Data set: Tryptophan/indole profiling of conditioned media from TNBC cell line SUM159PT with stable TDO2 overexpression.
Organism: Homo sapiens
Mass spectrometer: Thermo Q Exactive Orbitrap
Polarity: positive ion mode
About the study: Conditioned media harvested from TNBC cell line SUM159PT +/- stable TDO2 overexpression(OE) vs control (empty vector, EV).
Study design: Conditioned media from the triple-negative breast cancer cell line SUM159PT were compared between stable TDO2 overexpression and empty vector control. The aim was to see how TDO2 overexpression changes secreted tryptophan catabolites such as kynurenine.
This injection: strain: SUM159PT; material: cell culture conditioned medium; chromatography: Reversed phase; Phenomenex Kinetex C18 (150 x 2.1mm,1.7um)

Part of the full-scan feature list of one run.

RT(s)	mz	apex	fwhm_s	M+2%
106	316.175	5.9e5	1	-
106	619.272	4.8e5	2	-
106	147.065	4.2e5	2	-
106	129.055	4.0e5	2	-
106	119.085	3.1e5	2	-
106	189.565	3.0e5	2	-
106	262.021	2.1e5	2	-
106	107.085	1.9e5	2	-
106	344.206	1.7e5	2	-
106	132.081	1.6e5	2	-
106	219.064	1.5e5	2	-
106	198.551	1.2e5	2	-
106	184.133	1.2e5	2	-
106	337.104	1.2e5	2	-
106	130.522	1.2e5	9	-
106	91.054	1.2e5	2	-
106	257.167	1.0e5	2	-
106	69.034	7.9e4	1	-
106	183.086	7.7e4	2	-
106	85.028	7.6e4	2	-
106	264.017	7.2e4	2	-
106	318.227	6.3e4	2	-
106	252.120	6.2e4	2	-
106	143.107	5.9e4	5	-
106	300.216	4.8e4	1	-
106	385.146	4.5e4	2	-
106	185.153	4.1e4	4	-
106	345.154	4.0e4	2	-
106	102.509	3.8e4	5	-
106	142.984	3.1e4	8	-
106	173.080	2.9e4	5	-
106	260.149	2.8e4	1	-
106	148.060	2.5e4	3	-
106	112.519	2.5e5	6	-
106	109.101	2.2e5	2	-
106	155.107	2.2e5	2	-
106	155.070	1.9e5	6	-
106	120.055	1.8e5	1	-
106	156.081	1.8e5	2	-
106	281.138	1.6e5	2	-
106	210.078	1.4e5	2	-
106	227.154	1.1e5	1	-
106	355.136	1.1e5	1	-
106	315.143	1.1e5	2	-
106	173.117	1.0e5	2	-
106	218.064	1.0e5	2	-
106	211.144	1.0e5	2	-
106	238.107	9.8e4	1	-
106	176.107	8.5e4	2	-
106	181.576	8.2e4	2	-
106	260.021	7.9e4	2	-
106	197.551	7.3e4	1	-
106	350.180	6.9e4	1	-
106	680.245	6.3e4	3	-
106	137.096	6.2e4	6	-
106	220.062	5.4e4	2	-
106	87.044	4.9e4	3	-
106	133.101	4.7e4	6	-
106	199.133	3.4e4	2	-
106	325.125	3.3e4	1	-
106	391.284	2.9e4	5	-
107	194.115	6.1e5	2	-
107	111.519	4.5e5	11	-
107	127.112	1.3e5	5	-
107	215.175	1.1e5	3	-
107	141.055	7.2e4	5	-
107	169.133	5.9e4	2	-
107	158.190	5.6e4	3	-
107	237.148	4.0e4	5	-
107	255.158	3.6e4	6	-
107	179.106	3.5e4	8	-
107	125.529	3.1e4	2	-
107	265.104	2.9e4	2	-
107	225.111	2.8e4	4	-
107	198.017	2.7e5	9	-
107	399.162	1.0e5	1	-
107	287.146	9.0e4	2	-
107	394.206	6.3e4	1	-
107	208.039	6.1e4	9	-
107	241.143	5.2e4	6	-
107	295.151	4.8e4	3	-
107	283.263	3.9e4	6	-
107	311.146	3.4e4	3	-
107	133.064	2.9e4	7	-
107	359.169	1.0e5	1	-
107	94.547	7.0e4	6	-
107	259.153	3.3e4	2	-
107	223.180	2.9e4	3	-
107	140.951	2.3e4	4	-
108	271.151	8.8e4	2	-
108	223.169	8.0e4	2	-
108	186.221	6.1e4	2	-
108	327.084	4.7e4	1	-
108	267.120	4.1e4	6	-
108	109.522	5.2e5	9	-
108	198.149	5.1e5	2	-
108	365.232	4.9e5	1	11
108	113.017	4.9e5	11	-
108	110.522	3.7e5	5	-
108	109.022	2.9e5	10	-
108	81.070	2.8e5	2	-
108	196.017	2.6e5	10	-
108	216.159	2.6e5	1	-
108	223.988	2.0e5	15	-
108	238.141	2.0e5	1	-
108	200.070	1.9e5	2	-
108	229.142	1.6e5	4	-
108	116.107	1.5e5	5	-
108	95.085	1.4e5	2	-
108	113.060	1.3e5	2	-
108	135.117	1.2e5	4	-
108	123.049	9.9e4	5	-
108	215.983	9.3e4	13	-
108	213.147	8.7e4	68	-
108	201.112	7.2e4	4	-
108	155.993	7.0e4	6	-
108	165.091	6.6e4	7	-
108	223.094	6.1e4	2	-
108	217.979	6.1e4	11	-
108	209.153	5.6e4	6	-
108	170.154	5.4e4	3	-
108	329.157	5.2e4	3	-
108	181.988	4.8e4	7	-
108	148.039	4.6e4	3	-
108	112.023	4.3e4	4	-
108	209.117	4.3e4	6	-
108	155.143	4.1e4	6	-
108	283.115	4.1e4	3	-
108	217.179	4.0e4	4	-
108	369.151	3.9e4	2	-
108	149.096	3.9e4	5	-
108	324.253	3.7e4	1	-
108	176.953	3.6e4	7	-
108	157.122	3.6e4	6	-
108	283.153	3.5e4	8	-
108	269.043	3.5e4	2	-
108	239.127	2.9e4	6	-
108	92.037	2.8e4	6	-
108	244.154	2.8e4	2	-
108	124.041	2.7e4	3	-
108	131.118	2.6e4	4	-
108	120.044	2.6e5	2	-
108	132.035	2.5e5	9	-
108	269.136	1.6e5	2	-
108	339.141	1.4e5	2	-
108	280.175	1.4e5	1	-
108	138.055	1.4e5	2	-
108	285.130	1.4e5	1	-
108	334.185	1.1e5	2	-
108	226.012	1.1e5	13	-
108	102.066	6.9e4	13	-
108	199.015	5.9e4	8	-
108	224.011	5.5e4	8	-
108	153.054	4.9e4	2	-
108	175.034	4.6e4	1	-
108	267.042	4.4e4	2	-
108	223.132	3.0e4	6	-
108	228.232	2.6e4	5	-
108	145.980	2.4e4	5	-
109	219.138	1.0e5	2	-
109	213.982	5.4e4	10	-
109	131.085	4.9e4	1	-
109	199.169	1.5e5	2	-
109	200.012	1.4e5	11	-
109	202.216	1.2e5	2	-
109	297.055	7.7e4	1	-
109	267.156	6.5e4	4	-
109	288.180	4.9e4	3	-
109	228.007	4.7e4	9	-
109	362.217	4.5e4	2	-
109	373.185	4.2e4	1	-
109	192.175	3.1e4	1	-
109	182.022	3.1e4	7	-
109	526.313	3.0e4	6	-
109	279.120	2.6e4	2	-
109	274.201	2.1e4	5	-
109	207.017	2.5e5	9	-
109	134.071	2.0e5	1	-
109	133.530	1.4e5	8	-
109	228.159	1.3e5	2	-
109	128.107	1.1e5	3	-
109	186.149	8.6e4	2	-
109	383.167	6.7e4	2	-
109	139.112	6.1e4	4	-
109	253.143	5.7e4	3	-
109	187.133	5.6e4	3	-
109	114.558	5.4e4	6	-
109	195.138	5.0e4	8	-
109	239.163	4.7e4	5	-
109	274.164	4.5e4	3	-
109	378.212	4.5e4	1	-
109	302.196	3.7e4	2	-
109	251.126	3.7e4	4	-
109	202.143	3.6e4	2	-
109	121.101	3.6e4	6	-
109	293.135	3.3e4	4	-
109	316.211	3.2e4	5	-
109	202.125	3.1e4	8	-
109	297.168	2.0e4	1	-
110	309.226	4.9e5	1	-
110	331.208	3.4e5	2	-
110	208.097	2.3e5	1	-
110	81.045	1.8e5	12	-
110	326.253	1.2e5	2	-
110	209.013	9.2e4	10	-
110	235.132	7.4e4	2	-
110	343.174	5.7e4	2	-
110	244.227	5.7e4	1	-
110	303.058	5.2e4	6	-
110	387.200	4.1e4	1	-
110	134.530	3.6e4	4	-
110	354.284	3.6e4	2	-
110	299.183	3.2e4	7	-
110	195.020	2.9e4	4	-
110	110.016	2.8e4	7	-
110	320.294	2.8e4	2	-
110	116.015	2.8e4	2	-
110	115.077	2.4e4	3	-
110	100.957	2.3e4	3	-
110	315.264	1.5e5	1	-
110	217.107	1.3e5	3	-
110	353.157	2.9e4	1	-
110	284.910	2.7e4	7	-
111	212.164	6.0e5	1	-
111	230.175	4.4e5	1	-
111	89.060	2.4e5	2	-
111	142.123	2.4e5	2	-
111	180.159	1.9e5	1	-
111	252.156	1.8e5	1	-
111	239.088	1.7e5	2	-
111	146.060	1.3e5	2	-
111	133.033	1.2e5	5	-
111	95.060	1.1e5	10	-
111	257.136	8.8e4	2	-
111	177.127	5.5e4	4	-
111	257.222	5.3e4	1	-
111	349.258	5.0e4	2	-
111	295.226	4.4e4	5	-
111	184.169	4.0e4	1	-
111	173.081	3.9e4	2	-
111	118.028	3.9e4	7	-
111	329.193	3.5e4	1	-
111	367.209	3.1e4	4	-
111	313.237	2.8e4	2	-
111	103.955	2.6e4	6	-
111	283.189	2.4e4	6	-
111	444.719	2.3e4	4	-
111	207.159	1.4e5	4	-
111	130.533	7.8e4	6	-
111	84.057	6.3e5	4	-
111	186.221	1.1e5	1	-
111	303.120	1.0e5	2	-
111	211.169	9.8e4	2	-
111	242.174	8.0e4	2	-
111	251.163	5.7e4	4	-
111	94.547	4.0e4	4	-
111	243.159	3.8e4	4	-
111	401.216	3.7e4	2	-
111	419.227	2.0e4	1	-
111	219.975	2.0e4	4	-
112	233.078	5.4e5	2	-
112	149.060	4.1e5	2	-
112	205.060	1.5e5	2	-
112	361.200	1.2e5	2	-
112	271.611	6.9e4	1	-
112	292.124	6.5e4	2	-
112	270.611	6.3e4	1	-
112	311.146	5.3e4	1	-
112	441.209	3.2e4	2	-
112	193.158	2.8e4	3	-
112	98.984	5.1e5	2	-
112	155.047	3.0e5	2	-
112	101.071	2.6e5	11	-
112	211.096	1.3e5	2	-
112	228.135	4.7e4	1	-
112	186.131	3.5e5	8	-
112	200.164	3.3e5	2	-
112	140.011	3.2e5	2	-
112	216.195	3.1e5	2	-
112	146.980	2.9e5	11	-
112	129.127	2.9e5	1	-
112	110.522	2.1e5	2	-
112	105.042	1.8e5	9	-
112	808.511	1.4e5	8	-
112	74.096	1.3e5	10	-
112	111.117	8.3e4	1	-
112	222.146	8.0e4	2	-
112	153.127	7.5e4	3	-
112	133.033	6.9e4	2	-
112	789.618	6.1e4	9	-
112	89.068	4.7e4	10	-
112	312.216	4.6e4	1	-
112	132.032	4.3e4	5	-
112	197.153	4.3e4	8	-
112	225.148	4.3e4	7	-
112	763.599	4.2e4	4	-
112	199.133	4.0e4	2	-
112	289.164	4.0e4	1	-
112	130.122	3.8e4	3	-
112	179.063	3.3e4	2	-
112	170.154	3.2e4	1	-
112	263.127	3.1e4	3	-
112	272.185	3.0e4	4	-
112	165.127	2.8e4	6	-
112	758.568	2.7e4	9	-
112	730.537	2.6e4	4	-
112	297.242	2.6e4	2	-
112	293.173	2.5e4	2	-
112	333.205	2.5e4	2	-
112	159.117	2.5e4	3	-
112	346.258	2.4e4	7	-
112	456.719	2.3e4	4	-
112	357.245	1.9e4	4	-
112	570.282	1.8e4	3	-
112	269.174	1.8e4	4	-
112	351.215	1.7e4	4	-
112	281.247	1.6e4	4	-
113	832.511	2.7e5	8	-
113	856.511	2.6e5	7	25
113	415.232	1.1e5	1	-
113	384.295	9.5e4	2	-
113	450.269	7.5e4	1	-
113	782.567	7.3e4	11	-
113	455.224	7.1e4	1	-
113	466.315	5.9e4	1	-
113	362.217	4.8e4	3	-
113	132.055	4.7e4	8	-
113	84.508	4.1e4	3	-
113	768.553	4.0e4	13	-
113	163.148	3.8e4	2	-
113	181.158	3.6e4	2	-
113	318.279	3.1e4	2	-
113	245.138	2.7e4	3	-
113	330.227	2.7e4	7	-
113	153.138	2.1e4	7	-
113	311.221	1.9e4	3	-
113	724.526	1.6e4	4	-
113	420.763	1.6e4	4	-
113	277.200	1.6e4	4	-
113	281.173	1.6e4	4	-
113	237.184	1.5e4	3	-
113	731.605	1.4e4	5	-
113	266.172	5.1e5	2	-
113	301.284	4.7e5	2	-
113	198.185	1.4e5	2	-
113	289.248	1.2e5	1	-
113	180.174	9.3e4	1	-
113	152.016	9.0e4	2	-
113	255.206	8.8e4	2	-
113	389.250	7.0e4	2	-
113	245.174	5.4e4	1	-
113	367.172	4.9e4	2	-
113	327.179	4.8e4	2	-
113	756.551	2.7e4	11	-
113	772.584	2.5e4	8	-
113	87.398	2.5e4	5	-
113	215.164	2.0e4	5	-
113	184.073	2.0e4	5	-
113	678.506	1.8e4	3	-
113	546.282	1.8e4	3	-
113	786.600	5.9e5	9	25
113	171.149	4.9e5	2	-
113	355.063	2.1e5	4	-
113	285.289	1.6e5	2	-
113	290.268	1.2e5	1	-
113	151.112	9.6e4	3	-
113	240.232	9.0e4	3	-
113	206.190	8.8e4	3	-
113	316.284	7.5e4	1	-
113	811.667	7.3e4	7	-
113	288.253	6.2e4	2	-
113	830.495	5.0e4	5	-
113	812.613	4.8e4	8	-
113	813.682	4.5e4	8	-
113	390.247	4.3e4	1	-
113	144.138	4.0e4	3	-
113	175.169	3.5e4	1	-
113	854.494	3.3e4	8	-
113	343.266	2.8e4	6	-
113	407.755	2.7e4	3	-
113	704.521	2.7e4	5	-
113	91.054	2.6e4	3	-
113	809.586	2.5e4	11	-
113	744.552	2.2e4	7	-
113	774.599	1.8e4	3	-
113	344.243	1.5e4	3	-
114	272.258	1.1e5	2	-
114	783.571	3.3e4	12	-
114	112.519	5.0e4	2	-
114	421.763	1.2e4	2	-
114	239.117	2.1e5	2	-
114	810.599	1.5e5	11	-
114	288.289	8.2e4	3	-
114	293.195	6.0e4	2	-
114	200.237	5.9e4	2	-
114	315.178	5.0e4	3	-
114	227.200	3.7e4	4	-
114	185.153	3.1e4	3	-
114	141.127	2.9e4	5	-
114	81.617	2.4e4	4	-
